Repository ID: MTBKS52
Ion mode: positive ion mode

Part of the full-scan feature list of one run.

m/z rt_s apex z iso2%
144.983 358 7.1e0 - -
149.949 358 5.8e0 - -
186.960 359 3.0e1 - -
102.034 359 7.1e0 - -
493.129 359 7.1e0 - -
112.520 359 5.8e0 - -
159.968 360 1.0e1 - -
130.972 360 4.3e1 - -
121.124 361 5.1e0 - -
114.971 362 1.4e1 - -
660.177 363 1.5e1 - -
145.933 364 9.1e0 - -
775.210 364 2.6e1 - -
112.964 365 1.5e1 - -
182.983 365 2.9e1 - -
149.957 365 1.3e1 - -
158.005 365 1.3e1 - -
671.176 365 1.0e1 - -
111.523 366 8.1e0 - -
183.982 366 7.1e0 - -
629.136 367 1.9e1 - -
158.008 367 1.3e1 - -
113.016 367 5.1e0 - -
114.976 368 9.1e0 - -
207.072 368 7.1e0 - -
102.095 369 2.6e1 - -
145.929 371 1.0e1 - -
100.510 371 1.4e1 - -
155.005 372 3.2e1 - -
139.966 372 1.2e1 - -
186.961 372 4.0e1 - -
660.195 372 5.1e0 - -
110.020 373 2.1e1 - -
169.982 373 1.8e1 - -
159.972 373 1.5e1 - -
241.889 373 1.1e1 - -
115.969 374 2.0e1 - -
182.987 374 3.5e1 - -
342.318 374 1.8e1 - -
183.981 375 6.1e0 - -
114.965 375 7.1e0 - -
689.213 376 3.2e1 - -
111.518 376 7.1e0 - -
112.518 377 7.1e0 - -
179.146 377 3.8e1 - -
481.320 378 3.7e1 - -
102.093 378 2.7e1 - -
714.290 378 2.6e1 - -
171.997 378 1.0e1 - -
117.959 378 8.1e0 - -
482.317 378 1.2e1 - -
158.008 378 9.1e0 - -
613.165 379 2.0e1 - -
509.133 380 6.1e0 - -
155.002 381 4.0e1 - -
157.998 381 1.0e1 - -
269.132 381 7.1e0 - -
117.955 381 1.5e1 - -
144.983 381 5.1e0 - -
140.998 383 5.1e0 - -
547.287 384 2.6e1 - -
143.964 384 1.4e1 - -
112.969 385 1.0e1 - -
125.966 385 5.1e0 - -
199.991 385 6.1e0 - -
130.970 386 4.5e1 - -
155.987 386 6.1e0 - -
142.971 386 1.3e1 - -
126.969 387 5.1e0 - -
185.985 387 2.1e1 - -
731.256 387 6.1e0 - -
729.193 388 1.9e1 - -
169.982 388 1.4e1 - -
102.095 389 2.8e1 - -
115.971 389 1.5e1 - -
112.959 389 7.1e0 - -
137.993 389 6.1e0 - -
419.108 390 2.1e1 - -
111.988 390 2.1e1 - -
186.963 390 3.6e1 - -
138.980 390 5.1e0 - -
156.964 391 7.9e0 - -
112.018 391 3.5e1 - -
141.000 391 9.0e0 - -
107.076 391 8.1e0 - -
111.518 391 8.1e0 - -
160.958 391 5.1e0 - -
139.029 392 7.1e0 - -
171.152 392 5.1e0 - -
110.020 393 2.3e1 - -
139.988 393 1.9e1 - -
185.990 394 2.0e1 - -
184.980 394 1.2e1 - -
303.890 395 8.1e0 - -
115.964 396 1.7e1 - -
208.948 396 5.1e0 - -
113.024 396 8.1e0 - -
157.000 396 8.1e0 - -
111.984 397 2.3e1 - -
112.965 397 1.4e1 - -
102.027 398 9.1e0 - -
183.994 398 7.1e0 - -
186.962 398 3.6e1 - -
139.966 398 1.3e1 - -
126.963 398 9.1e0 - -
117.963 399 9.1e0 - -
129.963 399 6.1e0 - -
169.980 400 1.9e1 - -
183.983 400 5.1e0 - -
159.973 401 1.7e1 - -
114.973 401 1.1e1 - -
110.023 401 2.5e1 - -
258.899 401 1.3e1 - -
153.012 401 5.1e0 - -
111.521 402 1.2e1 - -
115.966 403 1.8e1 - -
112.960 403 1.2e1 - -
182.983 403 3.1e1 - -
143.965 403 9.1e0 - -
113.017 404 1.1e1 - -
111.529 404 7.1e0 - -
138.977 404 5.1e0 - -
158.007 405 1.3e1 - -
112.522 405 7.1e0 - -
236.956 405 6.1e0 - -
182.988 406 3.6e1 - -
241.893 406 1.5e1 - -
130.014 406 5.1e0 - -
184.984 409 1.4e1 - -
121.127 409 6.1e0 - -
102.012 409 5.1e0 - -
147.972 410 6.1e0 - -
137.996 410 5.1e0 - -
186.959 410 3.1e1 - -
100.014 410 8.9e0 - -
117.971 410 7.1e0 - -
102.033 411 8.8e0 - -
112.521 412 9.1e0 - -
100.511 414 1.9e1 - -
165.990 414 7.1e0 - -
110.521 415 5.1e0 - -
186.964 416 3.8e1 - -
202.017 416 7.1e0 - -
147.975 416 6.1e0 - -
137.985 417 7.1e0 - -
141.009 417 5.1e0 - -
599.312 418 3.1e1 - -
557.167 418 1.3e1 - -
116.973 419 5.1e0 - -
130.006 419 5.1e0 - -
115.966 419 2.0e1 - -
159.973 419 1.5e1 - -
183.996 419 8.1e0 - -
497.142 420 3.7e1 1 -
114.077 420 6.1e0 - -
158.005 421 9.1e0 - -
171.990 421 9.1e0 - -
169.979 422 1.4e1 - -
110.519 422 5.1e0 - -
100.510 422 2.0e1 - -
128.953 423 4.1e1 - -
186.962 423 3.4e1 - -
113.021 423 8.8e0 - -
139.963 424 1.1e1 - -
333.085 424 1.7e1 - -
156.013 425 6.1e0 - -
201.012 425 4.3e1 - -
111.522 425 1.1e1 - -
149.959 426 8.1e0 - -
115.963 426 1.4e1 - -
307.094 427 2.3e1 - -
332.092 427 4.4e1 - -
149.138 427 3.4e1 - -
711.376 427 3.3e1 - -
267.074 427 1.4e1 - -
155.008 428 3.2e1 - -
257.205 428 1.4e1 - -
117.968 428 1.0e1 - -
266.060 428 4.0e1 - -
117.962 428 1.1e1 - -
111.986 429 1.9e1 - -
130.969 429 4.3e1 - -
112.523 429 5.1e0 - -
182.984 430 3.8e1 - -
107.075 430 8.1e0 - -
102.129 430 6.1e0 - -
102.018 430 6.1e0 - -
497.140 431 2.9e1 - -
115.966 431 1.5e1 - -
223.980 431 5.1e0 - -
169.980 432 1.4e1 - -
143.960 432 1.4e1 - -
158.008 432 1.2e1 - -
159.121 432 8.1e0 - -
185.986 432 1.9e1 - -
126.958 433 7.1e0 - -
600.298 433 6.1e0 - -
113.019 433 6.1e0 - -
156.007 434 1.1e1 - -
115.969 435 1.7e1 - -
145.931 435 1.0e1 - -
213.904 435 9.1e0 - -
182.986 437 3.8e1 - -
142.969 437 1.5e1 - -
113.014 437 6.2e0 - -
241.888 437 1.6e1 - -
143.965 437 1.5e1 - -
171.996 437 1.5e1 - -
111.987 438 2.4e1 - -
110.020 438 2.7e1 - -
139.996 439 1.4e1 - -
528.163 439 1.7e1 - -
115.971 439 1.7e1 - -
140.997 439 9.5e0 - -
163.992 439 5.1e0 - -
102.034 440 5.2e0 - -
100.511 440 2.2e1 - -
112.518 441 8.8e0 - -
401.188 441 1.0e1 - -
117.961 441 7.2e0 - -
111.525 442 1.2e1 - -
186.959 442 3.4e1 - -
102.094 443 3.1e1 - -
114.972 443 9.6e0 - -
138.984 444 7.1e0 - -
154.998 445 4.1e1 - -
140.961 445 7.1e0 - -
131.970 445 5.1e0 - -
145.965 446 8.1e0 - -
149.954 446 7.3e0 - -
182.989 446 3.9e1 - -
110.022 447 2.8e1 - -
155.998 447 6.1e0 - -
112.018 447 4.2e1 - -
115.967 447 2.3e1 - -
111.523 448 1.7e1 - -
107.079 448 6.1e0 - -
236.948 448 6.1e0 - -
158.007 449 1.1e1 - -
185.989 450 2.2e1 - -
169.981 450 1.9e1 - -
139.997 450 1.6e1 - -
481.325 452 1.5e1 - -
111.526 452 1.1e1 - -
387.173 453 4.4e1 - -
149.136 453 4.3e1 - -
354.242 453 2.3e1 - -
367.154 453 1.5e1 - -
384.172 453 9.1e0 - -
266.064 453 4.4e1 - -
177.133 453 2.2e1 - -
389.173 453 1.6e1 - -
133.109 453 1.2e1 - -
159.114 454 1.2e1 - -
123.118 454 5.5e0 - -
149.132 455 3.1e1 - -
323.092 455 2.2e1 - -
367.148 455 1.3e1 - -
201.012 456 3.3e1 - -
169.981 456 1.8e1 - -
117.961 456 1.0e1 - -
111.522 456 9.1e0 - -
115.969 457 1.9e1 - -
258.898 457 6.4e0 - -
155.002 457 3.6e1 - -
111.078 457 5.1e0 - -
110.522 457 5.1e0 - -
241.891 458 1.4e1 - -
389.168 458 1.2e1 - -
113.019 458 1.1e1 - -
112.519 458 6.1e0 - -
186.960 459 2.9e1 - -
133.105 459 2.6e1 - -
135.121 459 2.4e1 - -
121.104 459 2.1e1 - -
603.325 459 1.5e1 - -
487.250 459 1.4e1 - -
715.401 459 1.2e1 - -
123.080 459 9.5e0 - -
280.101 459 1.9e1 - -
107.088 459 9.1e0 - -
253.098 459 8.1e0 - -
112.961 459 8.0e0 - -
128.957 460 3.6e1 - -
268.086 460 2.9e1 - -
137.138 460 2.3e1 - -
109.107 460 7.1e0 - -
141.095 460 5.1e0 - -
137.131 460 2.5e1 - -
149.137 460 2.2e1 - -
384.180 460 6.1e0 - -
159.973 461 1.4e1 - -
198.160 461 1.2e1 - -
354.233 461 8.1e0 - -
102.021 462 8.1e0 - -
277.088 463 1.2e1 - -
328.133 463 9.3e0 - -
111.984 464 2.0e1 - -
171.999 464 9.1e0 - -
184.994 465 1.2e1 - -
133.104 465 1.0e1 - -
240.077 465 5.1e0 - -
101.067 466 6.1e0 - -
117.934 466 6.1e0 - -
155.002 467 3.8e1 - -
142.967 468 1.3e1 - -
100.511 468 1.7e1 - -
143.962 468 1.4e1 - -
114.975 469 5.1e0 - -
131.981 469 8.1e0 - -
182.985 470 3.6e1 - -
159.970 470 1.8e1 - -
149.960 470 1.0e1 - -
201.011 470 3.7e1 1 -
607.314 470 8.1e0 - -
111.989 471 2.3e1 - -
117.940 471 6.9e0 - -
102.018 471 6.1e0 - -
518.156 471 6.1e0 - -
603.382 472 6.1e0 - -
680.272 472 1.5e1 - -
639.246 473 4.6e1 - -
301.255 473 3.7e1 - -
114.968 473 1.2e1 - -
639.256 473 3.6e1 - -
112.521 473 6.1e0 - -
602.348 474 2.2e1 - -
679.254 474 1.4e1 - -
169.981 474 2.1e1 - -
100.513 475 2.3e1 - -
184.987 475 1.2e1 - -
111.525 475 1.2e1 - -
140.958 475 6.1e0 - -
142.963 476 1.5e1 - -
299.235 476 1.1e1 - -
117.966 476 8.1e0 - -
176.972 476 5.1e0 - -
102.092 477 2.8e1 - -
100.510 477 1.7e1 - -
532.318 477 1.0e1 - -
110.020 478 2.4e1 - -
566.301 478 5.1e0 - -
620.218 478 5.1e0 - -
111.985 478 2.0e1 - -
567.318 479 4.2e1 - -
139.984 479 2.0e1 - -
145.937 479 1.3e1 - -
100.013 479 9.1e0 - -
176.981 479 5.7e0 - -
257.231 480 1.5e1 - -
602.359 480 1.1e1 - -
110.519 480 6.1e0 - -
639.236 480 2.0e1 - -
158.004 481 1.1e1 - -
126.962 481 8.1e0 - -
113.016 481 8.1e0 - -
293.208 481 5.1e0 - -
550.314 481 2.8e1 - -
111.522 481 1.5e1 - -
547.283 481 9.0e0 - -
257.233 482 1.7e1 - -
636.232 482 9.1e0 - -
186.964 483 3.8e1 - -
139.988 483 2.8e1 - -
143.962 483 1.4e1 - -
171.992 483 1.4e1 - -
638.233 483 2.8e1 - -
147.971 483 6.1e0 - -
153.005 483 5.1e0 - -
550.307 484 1.9e1 - -
583.315 484 5.1e0 - -
201.011 485 3.7e1 - -
142.964 485 1.2e1 - -
130.969 486 4.4e1 - -
113.013 486 5.1e0 - -
117.933 486 5.1e0 - -
111.988 487 2.4e1 - -
159.976 487 1.3e1 - -
236.940 487 7.0e0 - -
202.009 487 6.1e0 - -
184.987 488 1.6e1 - -
103.095 489 5.1e0 - -
145.934 489 9.4e0 - -
124.957 489 6.1e0 - -
102.032 492 5.9e0 - -
186.966 492 4.2e1 - -
115.967 492 1.8e1 - -
111.524 492 1.7e1 - -
153.996 492 5.1e0 - -
110.019 493 2.9e1 - -
102.094 493 2.5e1 - -
100.018 493 8.1e0 - -
183.993 493 6.1e0 - -
137.985 493 5.1e0 - -
111.981 494 1.8e1 - -
241.884 495 1.7e1 - -
143.965 495 1.4e1 - -
141.003 495 7.1e0 - -
100.012 495 7.1e0 - -
130.970 496 4.2e1 - -
